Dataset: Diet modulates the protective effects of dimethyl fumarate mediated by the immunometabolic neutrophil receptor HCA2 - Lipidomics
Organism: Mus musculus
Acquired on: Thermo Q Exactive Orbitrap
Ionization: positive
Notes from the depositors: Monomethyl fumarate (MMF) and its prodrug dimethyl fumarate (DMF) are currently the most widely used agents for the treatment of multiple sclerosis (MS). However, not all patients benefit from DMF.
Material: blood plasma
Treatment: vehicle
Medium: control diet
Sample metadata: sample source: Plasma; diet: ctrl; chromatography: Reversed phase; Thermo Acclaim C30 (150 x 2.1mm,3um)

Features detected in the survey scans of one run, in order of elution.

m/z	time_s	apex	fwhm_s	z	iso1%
892.6802	912	2.3e6	15	1	63
628.6027	912	2.1e6	11	1	49
852.6834	912	1.8e6	41	1	54
1645.3420	912	1.4e6	11	1	83
1642.3391	912	1.1e6	11	1	129
646.6130	912	1.1e6	11	1	50
612.6078	912	9.8e5	10	1	47
1633.3086	912	8.0e5	11	-	-
914.6588	912	4.7e5	13	1	63
648.6284	912	3.5e5	10	-	-
830.6010	912	3.4e5	25	-	-
913.6907	912	2.7e5	12	-	-
887.6717	912	1.6e5	12	-	-
900.6507	915	6.3e5	10	1	41
1195.8419	915	2.8e5	11	1	65
832.6312	915	2.3e5	14	-	-
1036.6260	915	2.1e5	9	-	-
1217.8245	917	2.5e5	9	1	73
774.6023	917	2.3e5	11	1	44
996.7434	919	1.5e6	12	1	63
862.6671	919	2.6e5	15	-	-
1018.7255	919	2.4e5	12	1	64
529.4622	923	3.9e6	11	1	38
671.5231	923	3.0e6	11	1	45
666.5679	923	1.8e6	11	1	44
569.4547	923	1.1e6	11	1	44
545.4570	923	6.4e5	11	-	-
473.3994	923	5.3e5	11	1	39
870.5582	923	5.0e5	13	1	53
555.5816	923	4.1e5	11	1	42
546.4624	923	3.8e5	11	-	-
687.4967	923	2.7e5	11	1	48
807.6134	923	1.9e5	23	-	-
1006.5343	923	1.9e5	13	1	45
1074.5212	923	1.8e5	11	1	44
690.5075	923	1.6e5	59	-	-
758.6068	925	7.9e6	13	1	45
766.6566	925	6.3e6	11	1	52
784.6676	925	5.4e6	11	1	50
604.6033	925	2.7e6	11	1	42
617.5874	925	2.6e6	13	1	43
780.5891	925	1.8e6	13	1	47
802.5715	925	1.1e6	13	1	52
642.5801	925	8.3e5	11	1	37
938.5463	925	4.3e5	13	1	48
586.5926	925	4.3e5	11	1	43
602.5879	925	3.1e5	9	1	50
1590.3128	925	2.8e5	9	-	-
874.6308	925	2.7e5	11	1	55
992.7091	925	2.4e5	9	1	59
620.5979	925	2.2e5	11	-	-
1010.6118	925	1.8e5	11	1	61
622.6139	925	1.6e5	11	-	-
866.6637	928	4.0e6	17	1	56
970.7272	928	1.4e6	11	1	59
888.6453	928	7.3e5	14	1	51
654.6400	928	6.5e5	12	1	43
885.6692	928	2.0e5	14	1	88
605.5119	928	1.9e5	9	-	-
906.2600	930	5.3e6	11	1	86
868.6785	930	2.8e6	18	1	52
669.6198	930	5.4e5	14	1	52
890.6608	930	3.9e5	15	-	-
631.5276	930	3.4e5	11	1	47
813.7651	930	2.8e5	17	1	54
956.6340	930	1.9e5	14	1	56
903.6550	932	2.4e6	14	1	53
972.6463	932	4.5e5	16	1	55
864.6846	932	4.1e5	17	1	67
1107.6175	932	4.0e5	14	-	-
1040.6338	932	3.3e5	16	1	54
893.6253	932	2.7e5	17	-	-
920.6447	932	2.5e5	16	1	50
762.6380	932	2.4e5	18	1	39
1175.6056	932	2.4e5	14	1	55
820.6214	932	2.3e5	17	1	54
657.5431	932	2.3e5	14	1	49
562.5201	932	2.1e5	10	1	43
1053.6474	932	1.7e5	32	1	53
1109.6298	932	1.6e5	17	-	-
758.6422	932	1.5e5	38	1	50
1121.6352	935	1.5e5	32	1	58
826.6688	937	2.2e6	20	1	45
663.4543	937	1.1e6	12	1	43
685.4368	937	9.1e5	10	1	38
750.4082	937	5.7e5	9	1	56
900.6852	937	4.8e5	18	1	56
1355.8330	937	3.3e5	5	1	83
680.4813	937	1.6e5	18	1	58
607.3920	937	1.5e5	15	1	60
935.7321	938	1.4e6	13	1	61
834.6387	938	2.7e5	13	-	-
1079.8999	938	2.7e5	7	1	78
930.7769	938	2.0e5	18	1	64
794.6075	938	2.0e5	11	1	60
551.4442	938	1.7e5	8	-	-
1498.9385	939	7.9e5	11	1	80
1520.9203	939	4.7e5	11	1	77
1515.9655	939	3.3e5	13	1	81
688.6230	943	1.4e6	15	1	43
666.6410	943	1.0e6	13	1	46
593.5996	943	9.7e5	10	1	41
985.6600	943	2.0e5	28	-	-
827.7028	945	5.8e6	15	1	54
842.6645	945	4.5e6	21	1	54
789.6863	945	2.2e6	15	1	45
849.6848	945	1.2e6	17	1	50
972.7447	945	9.0e5	10	1	62
864.6467	945	6.2e5	24	1	54
811.6691	945	5.6e5	15	1	45
615.5813	945	5.5e5	12	1	38
917.6730	945	3.8e5	16	1	49
946.7285	945	3.4e5	12	1	63
932.6352	945	1.7e5	19	1	67
648.6299	945	1.7e5	19	1	54
810.6863	945	1.7e5	10	-	-
784.6241	947	9.5e5	13	1	48
656.5970	947	8.2e5	10	1	43
832.6651	947	7.7e5	13	1	50
752.6209	947	3.9e5	12	-	-
616.6047	947	2.7e5	12	1	46
792.6716	947	2.1e5	13	1	58
643.6044	947	2.0e5	15	1	52
806.6065	947	2.0e5	13	-	-
634.6149	947	1.9e5	12	1	59
992.7644	947	1.7e5	10	1	68
828.5903	947	1.6e5	12	1	50
858.6388	949	3.7e5	11	-	-
705.5015	949	3.2e5	30	1	44
810.6392	949	2.8e5	14	-	-
727.4845	949	1.8e5	27	1	44
998.7591	949	1.8e5	16	1	60
796.6681	949	1.7e5	11	1	48
619.6033	951	3.9e5	13	1	45
876.7185	953	1.6e5	14	-	-
818.6282	953	1.5e5	9	1	50
662.6066	955	1.8e6	12	1	43
640.6247	955	1.6e6	12	1	39
808.6230	955	8.4e5	21	1	46
622.6137	955	2.8e5	12	1	37
894.6984	955	2.4e5	26	1	54
830.6049	955	2.2e5	14	1	47
933.7166	955	1.8e5	14	1	79
852.5875	955	1.7e5	9	1	42
868.6828	957	1.5e6	12	1	47
902.7003	957	1.5e6	17	1	60
684.6501	957	8.6e5	11	1	50
874.6683	957	7.1e5	25	1	58
804.6484	957	5.6e5	15	1	53
890.6947	957	3.6e5	11	-	-
924.6826	957	3.1e5	14	1	50
746.6065	957	3.0e5	25	1	49
840.6830	957	3.0e5	21	1	45
820.6633	957	2.7e5	11	-	-
891.6542	959	5.4e6	13	1	51
833.7099	959	1.7e6	12	1	54
959.6419	959	1.7e6	17	1	53
1027.6295	959	1.4e6	15	1	50
846.7048	959	8.0e5	11	1	42
1095.6175	959	7.8e5	18	1	61
801.6072	959	6.7e5	11	1	51
1624.3435	959	6.4e5	9	1	109
855.6925	959	6.3e5	12	1	40
908.6443	959	5.7e5	15	1	48
881.6251	959	5.6e5	17	1	56
1163.6047	959	5.3e5	17	-	-
801.7636	959	5.2e5	15	1	51
905.6700	959	4.8e5	17	1	51
796.6228	959	4.4e5	12	-	-
797.6274	959	3.7e5	15	-	-
630.5797	959	3.6e5	12	1	43
973.6569	959	3.1e5	17	1	69
824.1682	959	3.0e5	12	-	-
764.5920	959	2.8e5	12	1	56
859.6422	959	2.5e5	23	-	-
801.5854	959	2.5e5	12	1	41
965.7190	959	2.4e5	21	1	64
1177.6214	959	2.3e5	17	1	54
771.6121	959	2.2e5	17	-	-
1085.5864	959	2.2e5	17	1	65
808.6624	959	2.0e5	15	-	-
1112.6065	959	1.9e5	15	-	-
783.6735	959	1.8e5	12	-	-
1224.5043	959	1.8e5	9	-	-
1299.5757	959	1.7e5	15	1	43
1464.2893	959	1.7e5	9	-	-
1153.5736	959	1.6e5	20	-	-
590.5872	959	1.6e5	12	1	61
852.6852	962	2.4e6	26	-	-
839.6382	962	5.3e5	12	1	51
948.7426	962	4.7e5	11	1	82
949.6118	962	3.2e5	17	1	61
1109.6320	962	3.1e5	15	1	57
1041.6449	962	3.1e5	18	1	69
830.6623	962	3.1e5	24	1	61
976.6301	962	2.1e5	17	1	55
823.5854	962	1.8e5	15	-	-
858.1625	962	1.6e5	10	-	-
517.4614	964	3.2e5	9	1	37
801.7479	964	3.2e5	15	1	45
1017.5995	964	2.3e5	18	1	58
671.5226	964	1.7e5	9	-	-
968.5941	964	1.7e5	9	1	60
904.7148	965	6.0e5	20	1	59
1164.6073	965	3.4e5	18	1	33
860.6510	965	3.1e5	16	1	63
1231.5923	965	2.6e5	18	1	82
827.6714	965	2.2e5	11	-	-
1044.6196	965	1.7e5	18	-	-
1097.6242	965	1.7e5	18	-	-
829.2667	967	6.1e5	9	1	81
1072.8033	969	2.1e5	15	1	72
831.6995	969	2.0e5	7	-	-
810.6377	971	3.2e6	12	1	55
832.6205	971	8.9e5	20	1	57
669.6188	971	6.8e5	12	1	43
854.6020	971	5.9e5	12	1	50
922.5894	971	2.8e5	10	1	65
990.5780	971	2.0e5	10	1	63
928.7156	971	1.5e5	15	1	48
820.6648	973	8.1e6	10	1	55
780.6728	973	3.0e6	10	1	54
798.6840	973	2.5e6	10	1	53
876.6840	973	1.7e6	21	1	63
915.7057	973	1.6e6	28	1	57
618.6193	973	1.3e6	10	1	41
889.6912	973	5.5e5	13	1	61
875.7136	973	4.3e5	20	-	-
910.7557	973	3.1e5	28	1	58
836.6395	973	2.8e5	13	-	-
898.6670	973	2.8e5	24	1	64
772.6200	973	2.4e5	28	1	48
888.6483	973	2.2e5	10	1	44
600.6087	973	2.0e5	10	1	47
952.7748	973	1.5e5	26	1	50
668.6564	974	6.7e5	10	1	42
656.5972	974	6.3e5	11	1	49
830.7105	974	6.2e5	10	1	53
599.5025	974	3.7e5	11	1	40
909.7153	974	3.4e5	17	1	48
625.5180	974	2.8e5	10	1	35
616.6042	974	2.4e5	9	1	45
579.5356	974	2.3e5	9	1	54
619.5284	977	1.5e6	11	1	40
671.5599	977	1.4e6	11	1	43
758.6071	977	4.9e5	20	1	51
631.5669	977	3.7e5	11	1	49
666.6047	977	3.1e5	11	1	48
645.6191	977	2.3e5	14	1	50
645.5445	979	3.0e6	11	1	43
834.6382	979	9.3e5	16	1	53
605.5517	979	6.7e5	11	1	43
880.6777	979	5.2e5	16	1	65
640.5893	979	4.4e5	11	1	45
856.6199	979	2.3e5	16	1	59
786.6387	982	3.4e5	14	1	36
878.7008	984	3.4e6	22	1	57
776.6544	984	2.0e6	22	1	46
900.6833	984	4.1e5	22	1	59
941.7221	984	3.2e5	20	1	70
798.6366	984	2.5e5	32	1	44
769.5725	984	1.7e5	10	1	53
998.7595	984	1.6e5	12	1	74
808.6225	986	1.0e6	13	1	49
576.5359	986	9.7e5	10	1	38
980.2803	986	7.4e5	9	-	-
981.2810	986	7.3e5	9	1	95
581.4912	986	5.1e5	10	1	41
908.7366	986	3.4e5	15	1	56
597.4656	986	2.9e5	8	1	44
830.6040	986	2.7e5	10	1	58
580.6035	986	1.7e5	11	1	41
503.4465	986	1.6e5	9	1	36
852.5885	986	1.6e5	13	1	48
913.6911	987	5.7e5	15	1	66
734.6065	987	4.6e5	11	1	46
593.5873	987	2.1e5	11	1	39
974.7530	987	1.9e5	14	1	64
996.7344	987	1.6e5	11	1	58
756.5892	987	1.6e5	14	1	46
802.6675	989	5.0e6	22	1	51
836.6520	989	8.8e5	14	1	31
824.6478	989	6.7e5	28	1	48
1022.7580	989	4.7e5	12	1	83
1229.1129	989	2.9e5	8	-	-
858.6346	989	2.2e5	14	1	61
1197.8464	989	2.1e5	8	1	72
648.6291	991	6.8e6	12	1	47
1318.2335	991	3.1e6	8	1	98
760.6211	991	2.6e6	12	1	51
612.6079	991	1.5e6	12	1	46
841.7166	991	1.2e6	14	1	52
686.5845	991	8.2e5	12	1	46
782.6037	991	7.9e5	12	1	47
707.6782	991	4.1e5	12	1	39
706.6818	991	2.2e5	10	-	-
600.6073	991	2.0e5	14	1	46
863.7024	991	1.9e5	14	1	68
264.2683	991	1.9e5	10	-	-
660.5910	991	1.8e5	8	1	42
738.5989	991	1.7e5	10	1	47
963.7060	991	1.6e5	14	1	83
887.6744	991	1.5e5	14	1	63
880.6176	991	1.5e5	12	1	70
958.7490	991	1.5e5	12	1	46
744.5926	993	1.6e6	11	1	57
727.5661	993	1.5e6	11	1	55
856.6748	993	1.3e6	17	1	61
619.6024	993	9.2e5	12	1	47
804.5856	993	6.1e5	12	1	49
1397.1705	993	4.3e5	8	1	73
810.6816	993	3.0e5	11	1	49
872.5724	993	2.5e5	12	1	54
825.6869	993	2.4e5	16	-	-
940.5602	993	2.0e5	10	1	63
654.6152	993	1.5e5	21	-	-
749.5479	996	3.3e6	11	1	54
803.6999	996	8.7e5	14	1	67
765.5218	996	2.5e5	11	1	62
852.6830	997	5.8e6	21	1	57
854.6965	1000	2.9e6	21	1	51
676.6206	1000	1.9e6	9	1	42
654.6389	1000	1.8e6	12	1	43
911.7279	1000	1.1e6	19	-	-
784.6197	1000	3.9e5	9	1	59
1000.7708	1000	3.8e5	12	1	62
660.5672	1000	2.8e5	10	1	47
636.6279	1000	2.2e5	9	-	-
913.7345	1000	1.6e5	14	-	-
772.6578	1000	1.5e5	28	-	-
604.6016	1003	5.8e6	10	1	44
622.6123	1003	2.9e6	10	1	46
810.6369	1003	2.5e6	10	1	51
937.7445	1003	1.3e6	24	1	54
874.6651	1003	1.2e6	19	1	59
870.6930	1003	9.1e5	16	1	46
586.5908	1003	7.4e5	10	1	52
1266.1984	1003	7.3e5	10	1	88
832.6174	1003	4.8e5	13	1	59
669.6177	1003	4.1e5	13	-	-
1539.3217	1003	3.2e5	10	-	-
955.7894	1003	3.2e5	21	-	-
974.1562	1003	2.6e5	15	-	-
932.7904	1003	2.5e5	19	1	78
854.6010	1003	2.3e5	14	1	66
1126.6209	1003	2.3e5	15	1	54
906.7696	1003	2.1e5	17	1	66
917.7192	1005	6.7e6	21	-	-
1652.3713	1005	3.2e6	10	1	123
877.7259	1005	3.2e6	17	1	58
973.6557	1005	3.2e6	17	1	60
1041.6433	1005	2.0e6	17	1	62
1459.2854	1005	1.9e6	10	1	99
912.7666	1005	1.9e6	17	1	62
1109.6311	1005	1.4e6	17	1	52
818.6623	1005	1.3e6	14	1	48
838.1821	1005	1.2e6	12	-	-
1732.4080	1005	1.1e6	12	1	126
1630.3890	1005	1.0e6	10	1	103
1024.7705	1005	9.9e5	12	-	-
1245.5283	1005	9.3e5	10	2	77
922.6579	1005	9.1e5	14	1	46
853.6518	1005	9.1e5	9	1	61
919.6867	1005	8.2e5	16	1	49
987.6716	1005	6.1e5	14	1	56
778.6071	1005	5.9e5	12	1	50
963.6262	1005	4.9e5	17	1	57
1347.5104	1005	4.4e5	7	-	-
866.6584	1005	4.2e5	14	1	70
1031.6138	1005	4.1e5	17	1	67
797.6904	1005	4.0e5	19	-	-
872.1753	1005	4.0e5	12	-	-
1026.7794	1005	4.0e5	7	-	-
940.1644	1005	3.9e5	7	2	84
1279.0207	1005	3.8e5	10	2	139
906.1707	1005	3.8e5	12	-	-
1099.6013	1005	3.6e5	15	1	56
840.6431	1005	3.0e5	12	1	37
1313.0143	1005	3.0e5	9	2	176
874.7476	1005	2.9e5	12	-	-
1280.5250	1005	2.9e5	9	-	-
597.4873	1005	2.6e5	20	1	54
1058.6320	1005	2.6e5	15	1	66
1007.6467	1005	2.3e5	12	-	-
767.6164	1005	2.1e5	10	-	-
899.6507	1005	1.9e5	14	-	-
921.7092	1005	1.8e5	10	-	-
1113.6186	1005	1.7e5	17	-	-
1194.6112	1005	1.7e5	12	1	87
815.7637	1008	1.1e6	12	1	50
895.6385	1008	8.6e5	17	1	65
1177.6179	1008	7.7e5	20	1	63
1055.6592	1008	5.8e5	16	1	57
1245.6042	1008	4.9e5	17	1	60
1123.6468	1008	4.9e5	20	1	54
1191.6354	1008	3.8e5	15	1	68
990.6467	1008	3.8e5	15	1	49
629.5476	1008	2.8e5	12	-	-
815.8249	1008	2.6e5	14	-	-
937.6061	1008	2.4e5	17	1	77
